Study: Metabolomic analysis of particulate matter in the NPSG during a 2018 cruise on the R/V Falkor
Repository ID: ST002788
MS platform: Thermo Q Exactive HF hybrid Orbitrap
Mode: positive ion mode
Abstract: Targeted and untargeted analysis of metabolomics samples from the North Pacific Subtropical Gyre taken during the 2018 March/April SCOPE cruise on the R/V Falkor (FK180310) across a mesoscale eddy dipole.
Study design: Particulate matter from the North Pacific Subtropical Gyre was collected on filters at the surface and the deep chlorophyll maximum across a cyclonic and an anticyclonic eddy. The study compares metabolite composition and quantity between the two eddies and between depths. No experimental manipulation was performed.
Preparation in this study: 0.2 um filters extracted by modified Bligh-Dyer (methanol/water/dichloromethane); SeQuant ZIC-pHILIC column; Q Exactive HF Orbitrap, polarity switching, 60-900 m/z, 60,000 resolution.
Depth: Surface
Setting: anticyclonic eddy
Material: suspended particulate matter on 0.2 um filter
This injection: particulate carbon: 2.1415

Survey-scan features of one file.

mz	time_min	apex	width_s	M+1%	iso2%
318.155	16.61	3.1e4	28	-	-
152.082	16.61	3.1e4	21	-	-
295.191	16.61	3.0e4	22	-	-
418.244	16.61	2.9e4	18	-	-
110.105	16.61	2.8e4	6	-	-
159.016	16.64	7.6e4	339	-	-
176.026	16.64	4.6e4	289	-	-
83.038	16.64	4.5e4	61	-	-
131.107	16.64	3.9e4	9	-	-
175.112	16.64	3.4e4	68	-	-
143.067	16.64	3.0e4	11	-	-
352.981	16.67	3.5e4	101	-	-
374.218	16.68	3.7e4	61	-	-
191.107	16.68	3.5e4	42	-	-
214.972	16.68	3.5e4	17	-	-
138.100	16.68	3.1e4	22	-	-
101.028	16.70	4.1e4	46	-	-
149.023	16.71	2.3e5	694	-	-
313.165	16.71	3.9e4	79	-	-
198.040	16.71	3.9e4	36	-	-
259.118	16.71	3.5e4	64	-	-
128.107	16.71	2.8e4	6	-	-
90.056	16.73	3.5e4	97	-	-
357.191	16.73	3.4e4	6	-	-
242.139	16.73	3.4e4	77	-	-
98.097	16.73	3.0e4	19	-	-
394.244	16.74	3.7e4	62	-	-
165.114	16.74	3.2e4	7	-	-
188.092	16.74	3.0e4	8	-	-
84.045	16.76	3.2e4	14	-	-
102.067	16.79	3.4e4	9	-	-
110.105	16.79	3.0e4	5	-	-
114.055	16.79	2.9e4	8	-	-
222.149	16.82	3.5e4	73	-	-
243.207	16.84	3.6e4	6	-	-
297.049	16.84	3.6e4	21	-	-
360.202	16.84	3.5e4	35	-	-
119.036	16.84	3.5e4	19	-	-
332.171	16.84	3.1e4	23	-	-
142.086	16.84	3.0e4	10	-	-
227.212	16.84	2.8e4	11	-	-
95.050	16.85	8.0e4	7	-	-
160.013	16.85	8.0e4	236	-	-
420.260	16.85	4.1e4	87	-	-
187.144	16.85	3.7e4	165	-	-
198.040	16.85	3.5e4	30	-	-
186.944	16.85	3.3e4	31	-	-
285.133	16.85	2.9e4	33	-	-
275.149	16.85	2.8e4	10	-	-
251.164	16.87	3.6e4	80	-	-
203.092	16.87	3.5e4	29	-	-
137.133	16.87	3.4e4	53	-	-
410.239	16.87	3.2e4	35	-	-
190.957	16.88	7.1e4	236	-	-
228.233	16.88	2.9e4	24	-	-
436.254	16.90	3.7e4	34	-	-
122.105	16.90	2.9e4	14	-	-
366.213	16.91	3.9e4	109	-	-
176.122	16.96	5.0e4	32	-	-
95.050	16.97	8.4e4	10	-	-
102.128	16.97	3.3e4	88	-	-
96.089	16.97	3.1e4	25	-	-
357.191	16.97	3.1e4	11	-	-
94.546	16.99	2.1e5	6	-	-
303.959	16.99	3.3e4	6	-	-
315.180	17.00	3.8e4	93	-	-
126.103	17.02	4.4e4	29	-	-
214.972	17.02	3.5e4	31	-	-
284.295	17.02	3.3e4	68	-	-
100.040	17.02	3.1e4	12	-	-
94.546	17.04	1.9e5	17	-	-
297.170	17.05	3.8e4	39	-	-
136.076	17.05	3.6e4	54	-	-
304.212	17.05	2.8e4	13	-	-
165.114	17.08	3.4e4	45	-	-
261.134	17.10	4.0e4	180	-	-
316.176	17.10	3.9e4	119	-	-
214.144	17.10	3.3e4	15	-	-
253.180	17.10	3.3e4	33	-	-
130.098	17.11	3.8e4	52	-	-
168.044	17.13	1.0e5	428	-	-
226.021	17.13	8.1e4	302	-	-
295.191	17.13	3.2e4	16	-	-
144.052	17.13	2.9e4	10	-	-
110.105	17.13	2.8e4	6	-	-
180.045	17.14	2.0e5	241	-	-
270.012	17.14	4.7e4	312	-	-
83.086	17.14	3.3e4	86	-	-
131.107	17.14	3.0e4	19	-	-
138.100	17.14	3.0e4	7	-	-
406.244	17.16	3.3e4	13	-	-
325.201	17.17	3.7e4	9	-	-
91.543	17.17	3.4e4	17	-	-
410.239	17.17	2.9e4	8	-	-
62.983	17.19	2.9e4	18	-	-
242.020	17.20	3.6e4	44	-	-
336.326	17.20	3.5e4	28	-	-
102.067	17.20	2.8e4	8	-	-
167.047	17.22	9.6e4	378	-	-
161.133	17.22	3.0e4	10	-	-
